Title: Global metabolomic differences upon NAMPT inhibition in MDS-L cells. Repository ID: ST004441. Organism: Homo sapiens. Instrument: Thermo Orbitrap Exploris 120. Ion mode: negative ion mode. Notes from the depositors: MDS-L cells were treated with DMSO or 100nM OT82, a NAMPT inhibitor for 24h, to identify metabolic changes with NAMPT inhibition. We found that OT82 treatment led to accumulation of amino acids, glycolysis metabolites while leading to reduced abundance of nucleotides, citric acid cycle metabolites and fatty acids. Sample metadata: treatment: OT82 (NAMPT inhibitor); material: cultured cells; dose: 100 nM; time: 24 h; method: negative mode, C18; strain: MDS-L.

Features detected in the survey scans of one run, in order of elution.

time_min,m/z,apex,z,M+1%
3.76,425.185,1.4e5,-,-
3.76,449.294,1.1e5,-,-
3.76,345.155,1.1e5,-,-
3.76,760.514,1.1e5,1,76
3.76,401.130,9.8e4,-,-
3.76,133.051,9.5e4,-,-
3.76,227.202,9.2e4,-,-
3.76,85.030,8.6e4,-,-
3.76,245.139,8.4e4,-,-
3.76,179.056,8.2e4,-,-
3.76,287.150,8.1e4,-,-
3.76,170.046,7.8e4,-,-
3.76,317.161,7.7e4,-,-
3.76,158.082,6.7e4,-,-
3.76,241.217,6.7e4,-,-
3.76,197.082,6.6e4,-,-
3.76,145.014,6.0e4,-,-
3.76,213.113,5.8e4,-,-
3.76,169.051,5.4e4,-,-
3.76,242.958,5.2e4,-,-
3.76,291.145,5.1e4,-,-
3.76,283.119,5.1e4,-,-
3.76,211.134,4.8e4,-,-
3.76,347.171,4.7e4,-,-
3.76,409.311,4.6e4,-,-
3.76,275.150,4.5e4,-,-
3.76,302.981,3.4e4,-,-
3.77,201.077,2.9e5,-,-
3.77,229.108,1.5e5,-,-
3.77,289.129,1.3e5,-,-
3.77,243.124,1.2e5,-,-
3.77,199.098,1.2e5,-,-
3.77,240.077,1.1e5,-,-
3.77,171.832,9.8e4,-,-
3.77,240.081,8.8e4,-,-
3.77,794.548,7.8e4,-,-
3.77,387.114,7.7e4,-,-
3.77,367.358,6.7e4,-,-
3.77,211.098,6.2e4,-,-
3.77,331.176,6.2e4,-,-
3.77,373.187,4.6e4,-,-
3.77,142.051,3.6e4,-,-
3.77,429.213,3.3e4,-,-
3.77,167.837,2.3e5,-,-
3.77,169.834,2.1e5,-,-
3.77,412.299,1.2e5,-,-
3.77,764.524,8.2e4,-,-
3.77,299.150,4.5e4,-,-
3.77,508.274,4.1e4,-,-
3.78,826.560,2.5e5,1,55
3.78,766.539,2.0e5,1,55
3.78,500.278,1.9e5,1,21
3.78,426.314,1.2e5,-,-
3.78,738.508,8.1e4,-,-
3.78,844.608,7.5e4,1,52
3.78,494.258,5.1e4,-,-
3.78,714.508,4.1e4,-,-
3.78,814.561,3.6e4,-,-
3.78,173.082,4.1e5,-,-
3.78,816.576,4.0e5,1,50
3.78,187.098,3.7e5,1,13
3.78,802.560,2.2e5,1,49
3.78,433.344,1.8e5,1,27
3.78,419.328,1.1e5,-,-
3.78,868.607,1.1e5,1,56
3.78,792.555,1.1e5,1,42
3.78,866.592,8.0e4,1,61
3.78,854.592,6.7e4,1,56
3.78,775.562,6.1e4,-,-
3.78,871.691,5.6e4,-,-
3.78,801.576,5.3e4,-,-
3.78,824.544,3.9e4,-,-
3.78,804.576,4.0e5,1,51
3.78,201.113,1.3e5,-,-
3.78,208.935,9.9e4,-,-
3.78,838.559,6.4e4,-,-
3.78,210.931,5.5e4,-,-
3.78,830.592,4.4e4,-,-
3.78,747.566,3.2e4,-,-
3.78,789.613,2.9e4,-,-
3.79,171.028,1.5e5,-,-
3.79,155.874,1.4e5,-,-
3.79,75.009,1.3e5,-,-
3.79,164.929,1.1e5,-,-
3.79,472.339,8.3e4,-,-
3.79,348.998,7.4e4,-,-
3.79,154.947,6.5e4,-,-
3.79,761.582,5.2e4,1,69
3.79,122.025,4.5e4,-,-
3.79,852.576,4.0e4,-,-
3.79,776.582,4.0e4,-,-
3.79,857.676,4.0e4,-,-
3.79,582.378,3.5e4,-,-
3.79,764.545,3.5e4,-,-
3.79,235.974,4.4e5,-,-
3.79,236.971,3.1e5,-,-
3.79,146.966,3.0e5,-,-
3.79,180.957,2.8e5,-,-
3.79,174.002,2.2e5,-,-
3.79,347.003,2.1e5,-,-
3.79,156.991,1.9e5,-,-
3.79,188.018,1.6e5,-,-
3.79,156.912,1.4e5,-,-
3.79,98.907,1.4e5,-,-
3.79,201.026,1.3e5,-,-
3.79,182.955,1.3e5,-,-
3.79,223.020,1.2e5,-,-
3.79,287.994,1.1e5,-,-
3.79,138.860,1.0e5,-,-
3.79,209.004,8.8e4,-,-
3.79,220.960,8.1e4,-,-
3.79,131.071,8.1e4,-,-
3.79,136.967,7.2e4,-,-
3.79,100.905,7.2e4,-,-
3.79,177.968,7.0e4,-,-
3.79,142.975,6.5e4,-,-
3.79,187.010,6.0e4,-,-
3.79,358.995,5.7e4,-,-
3.79,305.023,5.6e4,-,-
3.79,122.951,5.5e4,-,-
3.79,238.969,5.3e4,-,-
3.79,348.001,4.8e4,-,-
3.79,194.989,4.6e4,-,-
3.79,129.976,4.5e4,-,-
3.79,100.904,4.2e4,-,-
3.79,138.965,3.7e4,-,-
3.79,262.976,3.6e4,-,-
3.80,249.841,3.5e5,-,-
3.80,189.838,2.9e5,-,-
3.80,187.840,2.6e5,-,-
3.80,227.794,2.5e5,-,-
3.80,271.888,2.1e5,-,-
3.80,269.889,2.1e5,-,-
3.80,149.061,1.5e5,-,-
3.80,312.731,1.4e5,-,-
3.80,157.087,1.3e5,-,-
3.80,343.995,1.2e5,-,-
3.80,213.882,1.1e5,-,-
3.80,173.118,1.1e5,-,-
3.80,211.884,1.0e5,-,-
3.80,229.144,9.6e4,-,-
3.80,105.955,9.5e4,-,-
3.80,291.007,9.3e4,-,-
3.80,215.129,7.8e4,-,-
3.80,146.908,7.6e4,-,-
3.80,315.181,6.1e4,-,-
3.80,191.835,5.5e4,-,-
3.80,225.113,5.1e4,-,-
3.80,236.879,4.1e5,-,-
3.80,216.830,3.7e5,-,-
3.80,238.877,3.5e5,-,-
3.80,125.899,3.3e5,-,-
3.80,149.945,2.7e5,-,-
3.80,89.941,2.4e5,-,-
3.80,127.897,2.4e5,-,-
3.80,118.927,2.2e5,-,-
3.80,103.957,2.1e5,-,-
3.80,272.883,2.1e5,-,-
3.80,199.897,2.0e5,-,-
3.80,265.148,2.0e5,-,-
3.80,274.879,1.9e5,-,-
3.80,185.118,1.5e5,-,-
3.80,243.160,1.3e5,-,-
3.80,197.901,1.3e5,-,-
3.80,297.153,1.2e5,-,-
3.80,91.939,9.8e4,-,-
3.80,429.333,9.6e4,-,-
3.80,178.874,8.2e4,-,-
3.80,180.872,8.1e4,-,-
3.80,187.134,8.0e4,-,-
3.80,218.828,7.6e4,-,-
3.80,240.876,7.3e4,-,-
3.80,227.129,6.6e4,-,-
3.80,343.213,5.3e4,-,-
3.80,122.025,5.1e4,-,-
3.80,183.103,4.3e4,-,-
3.80,482.254,3.8e4,-,-
3.80,176.895,3.6e4,-,-
3.80,133.931,3.0e4,-,-
3.81,98.972,3.6e5,-,-
3.81,242.176,3.0e5,1,13
3.81,311.169,2.6e5,-,-
3.81,238.913,2.2e5,-,-
3.81,277.874,2.2e5,-,-
3.81,162.931,2.1e5,-,-
3.81,203.869,1.8e5,-,-
3.81,205.867,1.5e5,-,-
3.81,278.870,1.4e5,-,-
3.81,240.908,1.2e5,-,-
3.81,174.954,1.2e5,-,-
3.81,103.004,1.1e5,-,-
3.81,178.945,1.1e5,-,-
3.81,180.940,1.0e5,-,-
3.81,161.914,8.4e4,-,-
3.81,199.134,6.3e4,-,-
3.81,241.145,6.2e4,-,-
3.81,237.916,6.2e4,-,-
3.81,271.192,5.9e4,-,-
3.81,238.892,5.2e4,-,-
3.81,306.077,4.8e4,-,-
3.81,211.134,4.3e4,-,-
3.81,299.186,3.9e4,-,-
3.81,213.150,2.9e5,-,-
3.81,176.949,2.6e5,-,-
3.81,122.970,2.5e5,-,-
3.81,325.184,1.8e5,-,-
3.81,236.916,1.2e5,-,-
3.81,119.035,9.6e4,-,-
3.81,285.207,8.9e4,-,-
3.81,346.056,7.8e4,-,-
3.81,138.971,7.2e4,-,-
3.81,147.030,6.2e4,-,-
3.81,215.165,5.8e4,-,-
3.81,290.903,5.2e4,-,-
3.81,98.956,4.9e4,-,-
3.81,88.040,3.8e4,-,-
3.81,142.979,3.6e4,-,-
3.81,158.993,3.2e4,-,-
3.82,96.976,1.6e5,-,-
3.82,313.238,9.6e4,-,-
3.82,156.997,9.5e4,-,-
3.82,227.165,6.7e4,-,-
3.82,299.223,5.3e4,-,-
3.82,219.864,4.9e4,-,-
3.82,163.941,4.8e4,-,-
3.82,283.191,4.2e4,-,-
3.82,164.072,3.9e4,-,-
3.82,353.200,3.7e4,-,-
3.82,215.056,3.4e4,-,-
3.82,798.463,3.4e4,-,-
3.82,205.072,3.0e4,-,-
3.82,217.003,2.2e5,-,-
3.82,143.108,8.8e4,-,-
3.82,146.926,8.1e4,-,-
3.82,243.197,6.9e4,-,-
3.82,241.075,6.1e4,-,-
3.82,247.119,3.3e4,-,-
3.82,233.103,3.2e4,-,-
3.82,157.123,2.5e5,-,-
3.82,327.254,9.4e4,-,-
3.82,241.181,6.5e4,-,-
3.82,202.987,6.3e4,-,-
3.82,202.903,5.8e4,-,-
3.82,311.223,4.1e4,-,-
3.82,206.906,4.0e4,-,-
3.82,83.050,2.8e4,-,-
3.83,132.929,2.9e5,-,-
3.83,116.934,2.6e5,-,-
3.83,204.904,8.5e4,-,-
3.83,339.200,5.0e4,-,-
3.83,148.924,4.3e4,-,-
3.83,355.285,3.4e4,-,-
3.83,171.139,3.2e5,-,-
3.83,159.894,2.9e5,-,-
3.83,160.893,2.9e5,-,-
3.83,238.870,2.5e5,-,-
3.83,161.894,2.0e5,-,-
3.83,164.896,2.0e5,-,-
3.83,158.893,1.7e5,-,-
3.83,255.197,1.2e5,-,-
3.83,798.654,9.2e4,-,-
3.83,88.988,8.5e4,-,-
3.83,329.233,3.9e4,-,-
3.84,156.895,2.7e5,-,-
3.84,237.871,2.1e5,-,-
3.84,234.872,1.9e5,-,-
3.84,337.796,1.4e5,-,-
3.84,242.873,1.3e5,-,-
3.84,236.870,1.2e5,-,-
3.84,239.871,1.2e5,-,-
3.84,369.301,5.5e4,-,-
3.84,426.022,3.1e4,-,-
3.84,300.098,3.1e4,-,-
3.84,240.871,3.3e5,-,-
3.84,271.228,1.2e5,-,-
3.84,838.438,2.8e4,-,-
3.85,334.797,1.3e5,-,-
3.85,339.796,8.2e4,-,-
3.85,336.796,7.8e4,-,-
3.85,383.317,4.2e4,-,-
3.85,340.796,2.0e5,1,14
3.85,269.212,1.7e5,1,20
3.85,338.795,1.5e5,-,-
3.85,185.155,8.5e4,-,-
3.85,882.672,5.1e4,-,-
3.86,253.217,2.8e4,-,-
3.87,178.973,1.3e5,-,-
3.87,244.095,4.8e4,-,-
3.87,274.872,3.1e4,-,-
3.87,174.947,1.3e5,-,-
3.87,282.958,8.7e4,-,-
3.87,411.348,3.4e4,-,-
3.87,258.913,3.2e4,-,-
3.88,199.170,1.1e5,-,-
3.88,299.259,3.3e4,-,-
3.88,401.302,3.2e4,-,-
3.88,143.916,3.2e4,-,-
3.89,132.900,6.8e4,-,-
3.89,198.918,4.3e4,-,-
3.89,364.961,3.7e4,-,-
3.89,135.895,1.6e5,-,-
3.89,164.957,3.7e4,-,-
3.89,268.942,3.0e4,-,-
3.90,216.928,9.7e4,-,-
3.90,197.895,4.7e4,-,-
3.90,78.959,2.5e5,-,-
3.90,297.244,6.5e4,-,-
3.90,196.905,5.8e4,-,-
3.90,339.003,5.6e4,-,-
3.90,338.836,3.5e4,-,-
3.91,314.905,3.3e4,-,-
3.91,216.919,4.0e4,-,-
3.91,356.846,3.5e4,-,-
3.91,342.200,2.8e4,-,-
3.91,336.887,5.3e4,-,-
3.91,298.932,5.2e4,-,-
3.91,154.928,5.0e4,-,-
3.91,213.186,4.8e4,-,-
3.92,118.927,1.9e5,-,-
3.92,318.891,3.4e4,-,-
3.92,196.895,3.7e5,-,-
3.92,274.887,3.5e4,-,-
3.93,260.976,6.7e4,-,-
3.93,137.892,5.1e4,-,-
3.93,200.955,3.9e4,-,-
3.93,82.954,3.2e4,-,-
3.93,192.911,2.1e5,-,-
3.94,272.883,3.9e5,-,-
3.94,191.020,4.2e4,-,-
3.94,273.883,8.7e4,-,-
3.94,350.860,4.5e4,-,-
3.96,316.854,5.5e4,-,-
3.96,315.894,2.9e4,-,-
3.96,320.914,2.8e4,-,-
3.96,214.859,9.4e4,-,-
3.96,176.936,5.8e4,-,-
3.96,177.903,3.6e4,-,-
3.97,161.100,5.8e4,-,-
3.97,176.895,5.7e4,-,-
3.98,236.887,1.0e5,-,-
3.99,318.802,4.8e4,-,-
3.99,218.852,4.9e4,-,-
3.99,76.970,3.6e4,-,-
4.00,316.890,1.0e5,-,-
4.01,217.854,2.1e5,-,-
4.01,296.820,6.0e4,-,-
4.02,118.927,1.7e5,-,-
4.02,296.829,3.6e4,-,-
4.03,292.837,5.4e4,-,-
4.03,272.820,4.8e4,-,-
4.03,161.914,3.6e4,-,-
4.04,257.846,4.1e4,-,-
4.08,83.025,1.5e5,-,-
4.09,256.846,1.6e5,-,-
4.09,118.927,1.6e5,-,-
4.13,125.024,2.8e4,-,-
4.14,121.030,7.5e4,-,-
4.14,238.913,3.2e4,-,-
4.16,109.041,5.6e4,-,-
4.17,121.030,7.2e4,-,-
4.17,113.024,7.4e4,-,-
4.18,159.894,1.1e5,-,-
4.19,118.927,1.3e5,-,-
4.20,121.030,7.3e4,-,-
4.20,106.041,1.3e5,-,-
4.20,109.041,8.4e4,-,-
4.23,262.929,3.1e4,-,-
4.23,176.984,7.0e4,-,-
4.23,328.984,5.6e4,-,-
4.23,124.002,3.0e4,-,-
4.23,181.009,1.2e5,-,-
4.23,352.945,5.6e4,-,-
4.23,368.977,3.8e4,-,-
4.23,220.945,2.9e4,-,-
4.24,84.991,1.3e5,-,-
4.24,310.935,4.7e4,-,-
4.24,228.932,3.5e4,-,-
4.24,121.030,6.4e4,-,-
4.24,376.907,2.8e4,-,-
4.25,142.020,9.5e4,1,19
4.25,109.041,7.3e4,-,-
4.25,162.960,4.7e4,-,-
4.25,182.989,4.1e4,-,-
4.25,223.020,3.2e4,-,-
4.25,392.938,3.6e4,-,-
4.25,434.949,3.4e4,-,-
4.30,118.927,1.2e5,-,-
4.31,113.024,8.4e4,-,-
4.31,124.040,7.7e4,-,-
4.31,109.041,8.9e4,-,-
4.32,143.035,3.1e4,-,-
4.33,86.025,6.4e4,-,-
4.33,94.030,2.9e4,-,-
4.33,83.014,2.9e4,-,-
4.34,159.894,1.2e5,-,-
4.35,127.040,3.2e4,-,-
4.36,109.041,1.1e5,-,-
4.37,124.040,6.6e4,-,-
4.39,124.040,8.4e4,-,-
4.41,159.894,1.3e5,-,-
